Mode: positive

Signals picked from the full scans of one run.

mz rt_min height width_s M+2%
891.213 5.27 2.2e1 5 -
154.999 5.27 1.1e1 4 -
469.056 5.29 9.1e0 4 -
1037.193 5.29 6.1e0 4 -
590.082 5.29 2.9e1 5 -
1532.329 5.29 2.5e1 4 -
112.962 5.31 1.1e1 5 -
546.058 5.32 1.9e1 3 -
558.076 5.32 1.2e1 4 -
1017.251 5.32 8.4e0 6 -
215.194 5.33 8.1e0 3 -
102.020 5.33 7.1e0 5 -
117.938 5.33 7.1e0 3 -
186.965 5.34 2.6e1 5 -
100.509 5.34 8.8e0 6 -
133.103 5.34 2.4e1 3 -
114.975 5.36 9.1e0 9 -
761.206 5.36 3.0e0 5 -
111.987 5.37 2.2e1 8 -
156.980 5.37 9.1e0 3 -
149.961 5.38 6.1e0 6 -
588.112 5.38 5.1e0 3 -
112.522 5.38 5.1e0 6 -
137.993 5.39 5.1e0 4 -
186.960 5.40 3.7e1 8 -
141.962 5.40 3.9e1 4 -
112.020 5.41 2.0e1 9 -
137.964 5.42 3.0e0 3 -
151.951 5.43 4.1e0 5 -
158.006 5.44 1.9e1 12 -
143.972 5.44 6.3e0 3 -
114.077 5.44 2.0e0 5 -
110.021 5.45 1.8e1 5 -
102.094 5.45 8.1e0 3 -
127.049 5.45 4.1e0 2 -
169.986 5.45 1.1e1 7 -
149.029 5.45 6.1e0 2 -
159.061 5.45 2.0e0 4 -
111.523 5.47 7.1e0 5 -
112.016 5.48 2.4e1 7 -
